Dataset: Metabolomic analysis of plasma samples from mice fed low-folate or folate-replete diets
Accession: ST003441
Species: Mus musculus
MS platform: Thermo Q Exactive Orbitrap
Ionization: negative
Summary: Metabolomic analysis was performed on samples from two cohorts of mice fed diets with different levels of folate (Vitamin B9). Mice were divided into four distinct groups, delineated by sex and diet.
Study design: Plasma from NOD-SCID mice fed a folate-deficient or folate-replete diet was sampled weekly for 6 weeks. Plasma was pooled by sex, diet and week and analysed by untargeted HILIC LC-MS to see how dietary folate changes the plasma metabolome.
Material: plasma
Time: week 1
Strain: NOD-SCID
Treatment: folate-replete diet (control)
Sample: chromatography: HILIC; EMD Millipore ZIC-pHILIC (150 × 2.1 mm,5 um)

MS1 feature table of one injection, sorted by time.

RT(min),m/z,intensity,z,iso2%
2.35,129.052,5.4e4,-,-
2.37,130.087,1.4e5,-,-
2.37,194.906,9.9e4,-,-
2.37,827.076,4.9e4,-,-
2.39,203.002,1.9e5,-,-
2.39,213.964,7.2e4,-,-
2.39,161.046,4.4e4,-,-
2.41,199.007,1.3e5,-,-
2.43,222.027,3.5e5,-,-
2.43,172.982,5.0e4,-,-
2.45,241.977,5.7e4,-,-
2.47,93.034,2.6e5,-,-
2.47,173.991,1.6e5,-,-
2.47,79.957,9.7e4,-,-
2.47,136.017,7.1e4,-,-
2.47,169.834,6.0e4,-,-
2.47,721.483,5.0e4,-,-
2.47,93.621,4.0e4,-,-
2.49,137.025,4.6e5,1,-
2.49,188.003,3.9e5,-,-
2.49,125.900,2.3e5,-,-
2.49,151.040,2.2e5,-,-
2.49,149.001,1.6e5,-,-
2.49,203.998,4.6e4,-,-
2.49,210.045,4.5e4,-,-
2.51,239.112,4.0e4,-,-
2.53,227.998,1.8e5,-,-
2.55,147.045,7.7e4,-,-
2.55,167.083,4.1e4,-,-
2.55,223.134,3.9e4,-,-
2.57,171.012,1.9e5,-,-
2.57,74.991,9.1e4,-,-
2.59,167.002,1.2e5,-,-
2.59,277.076,6.3e4,-,-
2.59,167.837,5.8e4,-,-
2.59,92.022,5.0e4,-,-
2.59,180.034,4.3e4,-,-
2.61,242.177,3.3e5,1,-
2.61,254.104,5.1e4,-,-
2.61,291.125,4.5e4,-,-
2.63,165.056,4.2e5,-,-
2.63,135.945,6.7e4,-,-
2.63,205.109,6.2e4,-,-
2.63,218.013,5.2e4,-,-
2.63,228.161,4.9e4,-,-
2.63,498.290,4.5e4,-,-
2.63,132.075,4.4e4,-,-
2.65,94.982,6.5e4,-,-
2.65,212.003,6.4e4,-,-
2.65,150.056,4.7e4,-,-
2.67,249.023,4.2e5,1,-
2.67,202.018,1.9e5,-,-
2.67,187.062,9.3e4,-,-
2.67,402.102,5.8e4,-,-
2.67,252.010,4.5e4,-,-
2.68,214.049,3.9e4,-,-
2.68,98.398,3.8e4,-,-
2.70,143.072,9.6e4,-,-
2.72,98.025,1.6e5,-,-
2.72,181.992,1.1e5,-,-
2.72,248.006,8.3e4,-,-
2.72,245.103,3.8e4,-,-
2.74,213.044,2.3e5,-,-
2.74,74.025,1.3e5,-,-
2.74,148.041,6.7e4,-,-
2.74,157.034,5.8e4,-,-
2.74,149.025,4.6e4,-,-
2.74,203.083,3.9e4,-,-
2.76,193.070,4.0e5,-,-
2.76,194.943,5.6e4,-,-
2.76,145.087,4.3e4,-,-
2.76,186.023,3.9e4,-,-
2.80,366.033,1.4e5,1,-
2.80,376.038,7.7e4,-,-
2.82,158.083,4.6e5,1,-
2.82,183.078,5.0e4,-,-
2.84,112.041,2.0e5,-,-
2.86,143.035,3.1e5,-,-
2.86,220.065,1.1e5,-,-
2.86,173.072,9.0e4,-,-
2.86,226.018,6.8e4,-,-
2.86,241.120,5.6e4,-,-
2.88,204.982,8.5e4,-,-
2.88,154.088,5.6e4,-,-
2.88,109.029,4.8e4,-,-
2.88,434.158,3.9e4,-,-
2.90,178.966,9.8e4,-,-
2.92,194.050,1.1e5,-,-
2.92,208.959,4.4e4,-,-
2.92,444.163,4.3e4,-,-
2.94,233.103,6.7e4,-,-
2.94,126.039,4.3e4,-,-
2.96,249.088,1.3e5,1,-
2.96,341.125,1.1e5,-,-
2.96,215.998,8.5e4,-,-
2.96,91.055,5.4e4,-,-
2.96,400.199,5.4e4,-,-
2.96,209.013,5.0e4,-,-
2.98,279.996,3.9e5,1,10
2.98,183.034,1.9e5,-,-
2.98,156.067,1.3e5,-,-
2.98,134.061,9.9e4,-,-
2.98,342.114,6.9e4,-,-
2.98,307.132,5.4e4,-,-
3.00,241.083,1.0e5,-,-
3.00,429.178,8.0e4,1,-
3.00,98.949,7.4e4,-,-
3.00,328.123,5.8e4,-,-
3.00,277.060,4.7e4,-,-
3.00,241.956,4.5e4,-,-
3.00,263.104,3.9e4,-,-
3.02,121.041,3.3e5,-,-
3.02,188.093,1.6e5,-,-
3.02,337.039,4.4e4,-,-
3.04,244.029,2.9e5,1,-
3.04,149.028,7.8e4,-,-
3.04,148.044,3.9e4,-,-
3.06,144.046,2.4e5,-,-
3.06,275.096,9.7e4,-,-
3.06,275.104,8.1e4,-,-
3.06,352.017,4.8e4,-,-
3.06,234.081,3.9e4,-,-
3.06,113.025,3.8e4,-,-
3.08,142.051,6.5e4,-,-
3.08,224.093,4.9e4,-,-
3.08,137.061,4.0e4,-,-
3.10,188.036,3.1e5,1,-
3.10,192.982,8.6e4,-,-
3.10,198.069,5.1e4,-,-
3.10,273.092,5.0e4,-,-
3.12,201.114,1.9e5,-,-
3.12,156.997,1.2e5,-,-
3.12,142.958,5.4e4,-,-
3.14,263.060,2.6e5,1,-
3.14,162.903,1.6e5,-,-
3.14,164.900,1.0e5,-,-
3.16,321.148,3.2e5,1,-
3.16,138.020,2.9e5,-,-
3.16,246.008,6.1e4,-,-
3.18,265.120,5.8e4,-,-
3.18,122.025,4.2e4,-,-
3.20,124.040,2.0e5,-,-
3.20,156.046,1.1e5,-,-
3.20,146.061,7.2e4,-,-
3.20,419.059,5.2e4,-,-
3.22,151.052,4.1e5,1,-
3.22,218.046,1.4e5,-,-
3.22,261.055,5.5e4,-,-
3.24,227.104,7.5e4,-,-
3.24,169.051,4.4e4,-,-
3.26,186.114,3.6e5,1,-
3.26,259.046,1.3e5,-,-
3.26,134.047,5.1e4,-,-
3.30,188.072,1.2e5,-,-
3.30,131.035,6.3e4,-,-
3.30,186.078,6.2e4,-,-
3.32,176.039,4.3e5,1,5
3.32,99.009,1.8e5,-,-
3.32,113.036,6.0e4,-,-
3.32,251.114,4.5e4,-,-
3.34,277.120,5.4e4,-,-
3.34,202.969,4.5e4,-,-
3.36,204.982,4.6e5,1,-
3.36,144.067,2.2e5,-,-
3.36,125.900,1.9e5,-,-
3.38,188.003,1.2e5,-,-
3.38,229.039,5.7e4,-,-
3.40,227.998,1.6e5,-,-
3.42,106.041,7.7e4,-,-
3.42,126.056,6.6e4,-,-
3.44,224.033,7.4e4,-,-
3.44,413.140,6.1e4,-,-
3.46,376.017,3.1e5,1,-
3.46,174.056,1.5e5,-,-
3.46,130.066,5.2e4,-,-
3.46,453.994,4.7e4,-,-
3.46,298.957,4.3e4,-,-
3.48,158.061,5.0e4,-,-
3.50,96.960,8.0e4,-,-
3.50,291.091,5.9e4,-,-
3.50,188.057,4.7e4,-,-
3.52,218.997,1.0e5,-,-
3.52,158.119,8.4e4,-,-
3.52,145.051,7.3e4,-,-
3.54,401.157,9.9e4,-,-
3.54,430.126,7.4e4,-,-
3.54,319.132,7.3e4,-,-
3.54,104.072,4.1e4,-,-
3.56,183.067,4.5e5,1,-
3.56,231.078,2.3e5,1,-
3.56,284.089,2.3e5,1,-
3.56,261.088,1.0e5,-,-
3.56,343.163,6.2e4,-,-
3.56,174.955,4.4e4,-,-
3.58,152.047,8.5e4,-,-
3.58,139.077,7.2e4,-,-
3.58,341.064,6.6e4,-,-
3.58,326.107,4.7e4,-,-
3.60,237.092,8.1e4,-,-
3.60,386.062,4.8e4,-,-
3.60,267.091,4.4e4,-,-
3.62,387.070,1.4e5,1,-
3.62,400.210,4.9e4,-,-
3.62,186.056,4.7e4,-,-
3.62,251.104,3.9e4,-,-
3.64,193.062,1.0e5,-,-
3.64,227.068,7.9e4,-,-
3.66,180.034,2.9e5,-,-
3.66,282.984,3.9e4,-,-
3.68,137.036,4.4e5,1,-
3.68,139.007,3.5e5,-,-
3.68,213.013,1.2e5,2,-
3.68,255.089,1.0e5,-,-
3.68,173.046,9.2e4,-,-
3.68,243.135,7.3e4,-,-
3.70,202.109,2.3e5,1,-
3.70,147.067,1.7e5,-,-
3.70,264.001,1.5e5,-,-
3.70,90.954,4.3e4,-,-
3.74,169.018,5.0e5,1,4
3.74,161.082,5.6e4,-,-
3.74,159.067,4.0e4,-,-
3.76,203.998,3.6e5,1,-
3.76,85.030,1.2e5,-,-
3.76,233.013,5.3e4,-,-
3.78,203.002,1.8e5,-,-
3.78,320.896,3.9e4,-,-
3.80,154.948,2.7e5,-,-
3.80,138.056,6.8e4,-,-
3.80,173.958,6.1e4,-,-
3.80,149.025,4.4e4,-,-
3.82,177.023,2.0e5,-,-
3.82,429.080,1.2e5,1,-
3.84,283.083,4.5e4,-,-
3.84,169.834,4.0e4,-,-
3.86,229.120,1.0e5,-,-
3.86,358.881,4.8e4,-,-
3.88,263.040,4.8e4,-,-
3.90,202.018,2.1e5,-,-
3.90,298.914,8.1e4,-,-
3.92,378.033,5.1e4,-,-
3.92,207.088,4.8e4,-,-
3.92,243.124,4.3e4,-,-
3.94,241.977,3.8e4,-,-
3.98,226.049,5.7e4,-,-
4.00,132.045,2.3e5,-,-
4.00,251.079,1.8e5,-,-
4.00,103.040,7.7e4,-,-
4.00,309.102,5.7e4,-,-
4.00,186.056,4.5e4,-,-
4.00,219.993,4.1e4,-,-
4.02,211.919,1.5e5,-,-
4.02,464.946,4.3e4,-,-
4.02,142.066,4.3e4,-,-
4.02,300.936,4.3e4,-,-
4.02,234.988,4.2e4,-,-
4.02,424.094,4.1e4,-,-
4.02,442.130,4.0e4,-,-
4.03,212.011,3.5e5,-,-
4.03,131.038,7.5e4,-,-
4.03,483.066,6.4e4,1,-
4.03,90.954,4.3e4,-,-
4.03,133.030,3.9e4,-,-
4.03,186.000,3.8e4,-,-
4.05,76.970,4.4e5,-,-
4.05,252.088,1.3e5,-,-
4.05,462.968,1.3e5,-,-
4.05,158.061,1.2e5,-,-
4.05,507.952,1.1e5,-,-
4.05,273.977,7.8e4,-,-
4.05,613.222,6.4e4,1,-
4.05,291.959,6.1e4,-,-
4.05,506.126,5.0e4,-,-
4.05,81.953,3.8e4,-,-
4.07,233.985,3.6e5,-,-
4.07,132.045,2.9e5,-,-
4.07,423.091,2.6e5,-,-
4.07,80.965,2.4e5,-,-
4.07,425.013,1.4e5,-,-
4.07,486.934,8.7e4,-,-
4.07,470.070,8.1e4,-,-
4.07,106.043,7.6e4,-,-
4.07,249.958,6.7e4,-,-
4.07,309.901,6.4e4,-,-
4.07,116.051,6.0e4,-,-
4.07,81.046,5.7e4,-,-
4.07,213.994,5.5e4,-,-
4.07,136.041,5.2e4,-,-
4.07,210.995,4.3e4,-,-
4.07,658.084,4.0e4,-,-
4.07,468.976,3.8e4,-,-
4.09,463.946,2.0e5,-,-
4.09,489.941,8.2e4,-,-
4.09,401.047,6.1e4,-,-
4.09,567.921,4.6e4,-,-
4.09,311.899,4.4e4,-,-
4.11,107.050,3.5e5,-,-
4.11,212.082,1.3e5,-,-
4.11,385.968,1.1e5,1,-
4.11,559.119,9.0e4,1,-
4.11,671.174,4.8e4,-,-
4.11,195.114,4.4e4,-,-
4.11,159.030,4.1e4,-,-
4.13,115.040,3.8e5,-,-
4.13,289.951,3.8e4,-,-
4.15,165.056,2.1e5,-,-
4.15,414.027,5.6e4,-,-
4.15,172.098,4.0e4,-,-
4.15,122.033,3.9e4,-,-
4.17,201.018,6.2e4,-,-
4.17,472.140,4.7e4,-,-
4.19,136.992,6.9e4,-,-
4.21,212.087,5.2e4,-,-
4.23,353.001,1.4e5,-,-
4.23,131.072,1.2e5,-,-
4.23,188.093,1.0e5,-,-
4.23,164.987,9.8e4,-,-
4.27,390.123,4.7e4,-,-
4.29,220.977,1.2e5,-,-
4.29,180.879,8.2e4,-,-
4.29,225.088,4.5e4,-,-
4.31,178.881,1.8e5,-,-
4.31,111.009,6.9e4,-,-
4.31,235.841,4.0e4,-,-
4.33,396.043,5.7e4,-,-
4.37,112.040,2.8e5,-,-
4.37,137.036,8.9e4,-,-
4.37,237.840,4.2e4,-,-
4.39,75.009,6.7e4,-,-
4.39,325.108,4.4e4,-,-
4.39,163.040,4.3e4,-,-
4.41,200.003,9.1e4,-,-
4.41,342.168,4.6e4,-,-
4.43,158.083,6.5e4,-,-
4.43,222.992,4.9e4,-,-
4.45,181.018,5.6e4,-,-
4.45,167.047,5.1e4,-,-
4.47,280.903,6.8e4,-,-
4.47,220.937,6.4e4,-,-
4.49,215.104,2.0e5,-,-
4.49,387.142,7.0e4,-,-
4.49,257.078,5.2e4,-,-
4.49,338.137,3.8e4,-,-
4.49,116.960,3.8e4,-,-
4.51,219.088,3.8e4,-,-
4.53,258.921,2.7e5,-,-
4.53,223.076,8.8e4,-,-
4.53,399.059,7.0e4,-,-
4.53,113.025,4.5e4,-,-
4.57,400.055,2.7e5,-,-
4.57,175.081,6.7e4,-,-
4.59,293.116,2.0e5,1,-
4.59,322.078,1.6e5,1,-
4.61,195.034,8.2e4,-,-
4.61,185.013,7.9e4,-,-
4.61,281.099,3.7e4,-,-
4.63,256.156,1.4e5,1,-
4.63,202.073,1.1e5,-,-
4.63,240.086,7.0e4,-,-
4.63,213.150,4.0e4,-,-
4.65,371.144,1.5e5,1,-
4.65,385.166,6.3e4,-,-
4.65,99.009,5.8e4,-,-
4.65,150.017,5.3e4,-,-
4.67,348.043,4.0e5,1,-
4.67,73.030,1.2e5,-,-
4.67,164.058,5.9e4,-,-
4.67,168.028,3.9e4,-,-
4.69,155.002,1.3e5,-,-
4.69,146.083,6.5e4,-,-
4.69,218.093,4.5e4,-,-
4.71,392.069,1.4e5,-,-
4.71,218.100,8.1e4,-,-
4.73,219.107,4.8e5,1,-
4.73,115.071,4.4e5,-,-
4.73,437.215,9.9e4,-,-
4.73,149.046,5.3e4,-,-
4.75,117.019,2.1e5,-,-
4.75,221.031,1.6e5,-,-
4.75,401.056,5.3e4,-,-
4.75,113.055,4.2e4,-,-
4.75,122.025,3.8e4,-,-
4.77,321.081,4.2e4,-,-
4.79,110.036,7.4e4,-,-
4.81,143.035,1.3e5,-,-
4.81,117.056,7.6e4,-,-
4.81,334.027,4.1e4,-,-
4.81,144.030,4.0e4,-,-
4.83,123.902,5.1e5,-,-
4.83,114.020,1.2e5,-,-
4.83,174.056,1.1e5,-,-
4.83,243.081,5.1e4,-,-
4.83,361.139,4.9e4,-,-
4.85,160.062,1.7e5,-,-
4.85,147.067,1.6e5,-,-
4.87,462.174,8.9e4,1,-
4.87,418.148,5.5e4,-,-
4.88,88.040,6.3e4,-,-
4.88,465.101,5.7e4,-,-
4.88,221.006,4.5e4,-,-
